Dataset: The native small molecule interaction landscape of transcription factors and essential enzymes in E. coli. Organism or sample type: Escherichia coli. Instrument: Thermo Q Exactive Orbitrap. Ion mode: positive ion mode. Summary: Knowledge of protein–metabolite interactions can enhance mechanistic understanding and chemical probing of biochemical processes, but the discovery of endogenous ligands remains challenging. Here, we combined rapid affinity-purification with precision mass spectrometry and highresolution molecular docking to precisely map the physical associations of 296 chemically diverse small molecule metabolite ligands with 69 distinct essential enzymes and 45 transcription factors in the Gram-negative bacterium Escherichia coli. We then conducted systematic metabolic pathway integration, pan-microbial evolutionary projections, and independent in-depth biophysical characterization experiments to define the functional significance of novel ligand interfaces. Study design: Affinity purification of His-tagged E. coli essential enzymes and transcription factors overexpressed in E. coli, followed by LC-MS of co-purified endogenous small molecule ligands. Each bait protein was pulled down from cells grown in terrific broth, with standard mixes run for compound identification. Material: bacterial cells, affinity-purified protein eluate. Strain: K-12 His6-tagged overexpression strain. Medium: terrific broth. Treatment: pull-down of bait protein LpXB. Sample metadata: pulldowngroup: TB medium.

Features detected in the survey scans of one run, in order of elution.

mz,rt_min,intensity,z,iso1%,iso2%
235.139,3.41,7.2e4,-,-,-
144.138,3.41,5.7e4,-,-,-
329.245,3.41,5.0e4,-,-,-
242.218,3.41,3.0e4,-,-,-
203.243,3.44,7.9e4,-,-,-
111.091,3.44,4.0e4,-,-,-
186.221,3.46,8.2e4,-,-,-
224.257,3.48,4.9e4,-,-,-
341.995,3.48,4.7e4,-,-,-
404.179,3.50,4.5e4,-,-,-
159.149,3.50,4.3e4,-,-,-
224.881,3.50,3.7e4,-,-,-
200.980,3.50,3.6e4,-,-,-
372.284,3.52,7.8e4,-,-,-
117.986,3.52,3.3e4,-,-,-
137.115,3.54,5.7e4,-,-,-
240.221,3.54,5.1e4,-,-,-
324.169,3.54,4.6e4,-,-,-
186.911,3.54,4.6e4,-,-,-
319.167,3.59,5.7e4,-,-,-
152.070,3.61,3.7e4,-,-,-
232.087,3.61,3.6e4,-,-,-
180.101,3.61,3.1e4,-,-,-
525.083,3.63,5.3e4,-,-,-
261.073,3.65,5.0e4,-,-,-
381.190,3.67,4.8e4,-,-,-
468.331,3.67,3.6e4,-,-,-
121.130,3.67,3.5e4,-,-,-
293.172,3.71,3.9e4,-,-,-
118.151,3.71,3.7e4,-,-,-
509.139,3.76,5.8e4,-,-,-
265.129,3.78,8.4e4,-,-,-
370.042,3.78,6.1e4,-,-,-
319.167,3.78,4.5e4,-,-,-
164.143,3.78,4.4e4,-,-,-
137.115,3.82,6.6e4,-,-,-
575.111,3.88,6.6e4,-,-,-
375.266,3.88,6.4e4,-,-,-
204.251,3.95,6.2e4,-,-,-
404.179,3.95,5.8e4,-,-,-
132.138,3.97,5.3e4,-,-,-
317.210,3.99,4.2e4,-,-,-
304.096,4.03,5.5e4,-,-,-
199.073,4.03,5.0e4,-,-,-
877.818,4.03,4.6e4,-,-,-
117.986,4.03,4.5e4,-,-,-
146.153,4.03,2.9e4,-,-,-
525.083,4.05,4.6e4,-,-,-
222.148,4.05,4.3e4,-,-,-
144.138,4.08,4.6e4,-,-,-
520.291,4.10,5.1e4,-,-,-
468.331,4.12,6.7e4,-,-,-
341.995,4.14,5.2e4,-,-,-
143.154,4.14,3.4e4,-,-,-
367.148,4.16,6.5e4,-,-,-
531.148,4.18,6.2e4,-,-,-
132.138,4.18,6.0e4,-,-,-
159.149,4.20,3.4e4,-,-,-
164.929,4.23,5.8e4,-,-,-
152.070,4.23,4.5e4,-,-,-
186.911,4.25,4.2e4,-,-,-
232.087,4.27,5.9e4,-,-,-
184.888,4.27,4.9e4,-,-,-
121.130,4.27,3.1e4,-,-,-
381.190,4.29,4.5e4,-,-,-
295.237,4.31,6.9e4,-,-,-
117.986,4.33,3.5e4,-,-,-
286.248,4.37,3.8e4,-,-,-
224.257,4.42,4.3e4,-,-,-
224.881,4.44,4.0e4,-,-,-
317.210,4.46,5.5e4,-,-,-
370.042,4.48,4.7e4,-,-,-
525.083,4.52,3.9e4,-,-,-
240.221,4.55,4.6e4,-,-,-
181.100,4.61,5.6e4,-,-,-
235.139,4.63,8.7e4,-,-,-
553.129,4.63,7.3e4,-,-,-
121.130,4.63,5.0e4,-,-,-
181.130,4.65,4.4e4,-,-,-
404.179,4.67,6.7e4,-,-,-
137.115,4.67,4.9e4,-,-,-
183.185,4.72,4.7e4,-,-,-
365.147,4.76,4.2e4,-,-,-
342.197,4.80,4.3e4,-,-,-
144.138,4.80,3.7e4,-,-,-
520.291,4.84,3.9e4,-,-,-
265.366,4.86,1.0e5,-,-,-
317.218,4.86,4.4e4,-,-,-
493.406,4.89,5.0e4,-,-,-
118.259,4.89,3.9e4,-,-,-
298.215,4.91,9.7e4,-,-,-
329.246,4.91,4.5e4,-,-,-
181.100,4.93,4.1e4,-,-,-
164.929,4.95,3.9e4,-,-,-
509.140,4.97,4.6e4,-,-,-
224.257,4.97,3.9e4,-,-,-
553.130,5.04,4.8e4,-,-,-
459.111,5.06,5.8e4,-,-,-
192.174,5.08,9.0e4,-,-,-
224.257,5.23,6.1e4,-,-,-
